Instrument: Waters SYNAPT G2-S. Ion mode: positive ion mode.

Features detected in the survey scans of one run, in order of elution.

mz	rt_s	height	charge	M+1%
173.072	85	1.8e2	-	-
192.933	85	1.7e2	-	-
312.326	85	1.5e2	-	-
270.914	85	8.1e1	-	-
143.952	86	2.2e2	-	-
241.882	86	1.8e2	-	-
172.128	86	1.4e2	-	-
219.055	86	1.3e2	-	-
112.950	86	1.1e2	-	-
101.958	86	1.1e2	-	-
232.942	86	1.0e2	-	-
194.114	87	3.4e2	-	-
149.017	87	3.3e2	-	-
136.915	87	1.9e2	-	-
142.961	87	1.8e2	-	-
262.856	87	1.5e2	-	-
116.021	87	1.4e2	-	-
100.950	87	4.3e2	-	-
214.914	87	3.8e2	-	-
102.006	87	3.1e2	-	-
142.958	87	3.0e2	-	-
268.910	87	2.7e2	-	-
296.905	87	1.5e2	-	-
133.920	87	1.1e2	-	-
200.141	88	3.5e2	-	-
93.967	88	1.4e2	-	-
110.001	88	1.4e2	-	-
181.984	88	1.3e2	-	-
185.888	88	8.4e1	-	-
98.964	90	3.0e2	-	-
170.092	90	2.0e2	-	-
204.112	90	2.0e2	-	-
177.124	90	1.5e2	-	-
307.861	90	9.2e1	-	-
99.962	91	1.9e2	-	-
90.970	91	6.3e1	-	-
246.862	92	1.7e2	-	-
182.025	92	1.1e2	-	-
192.143	92	9.8e1	-	-
98.977	92	9.7e1	-	-
223.904	94	2.3e2	-	-
176.980	94	2.0e2	-	-
151.916	94	2.2e2	-	-
152.974	94	1.5e2	-	-
109.962	94	1.3e2	-	-
201.886	94	1.2e2	-	-
145.030	94	9.1e1	-	-
86.946	94	9.0e1	-	-
235.868	94	8.7e1	-	-
156.037	95	3.6e2	-	-
172.130	95	2.3e2	-	-
88.007	95	1.8e2	-	-
130.001	95	1.6e2	-	-
177.943	95	1.4e2	-	-
160.959	97	1.0e2	-	-
186.895	97	9.7e1	-	-
127.973	97	4.2e2	-	-
173.074	97	3.1e2	-	-
140.961	97	2.8e2	-	-
179.913	97	1.1e2	-	-
102.006	98	3.1e2	-	-
136.925	98	2.0e2	-	-
120.005	98	1.8e2	-	-
383.264	98	1.1e2	-	-
195.904	98	1.3e2	-	-
170.091	98	1.0e2	-	-
156.957	99	2.7e2	-	-
103.948	99	1.6e2	-	-
93.967	99	1.6e2	-	-
181.104	99	1.5e2	-	-
258.887	99	1.4e2	-	-
98.966	99	1.4e2	-	-
192.936	100	2.7e2	-	-
154.976	100	2.0e2	-	-
177.122	100	1.3e2	-	-
150.909	100	8.9e1	-	-
176.980	103	2.5e2	-	-
142.961	103	1.9e2	-	-
190.932	103	1.7e2	-	-
194.114	103	4.2e2	1	22
284.238	103	1.8e2	-	-
131.076	103	1.6e2	-	-
143.955	103	1.4e2	-	-
131.944	103	1.2e2	-	-
111.085	103	8.5e1	-	-
126.965	104	3.2e2	-	-
413.272	104	2.1e2	-	-
218.865	104	1.6e2	-	-
162.933	104	1.3e2	-	-
163.035	105	1.4e2	-	-
158.956	105	8.2e1	-	-
182.958	106	3.0e2	-	-
184.880	106	2.8e2	-	-
118.080	107	1.8e2	-	-
173.074	108	2.3e2	-	-
127.950	108	1.8e2	-	-
86.946	108	1.5e2	-	-
182.187	108	1.3e2	-	-
301.076	108	3.0e2	-	-
124.949	108	2.1e2	-	-
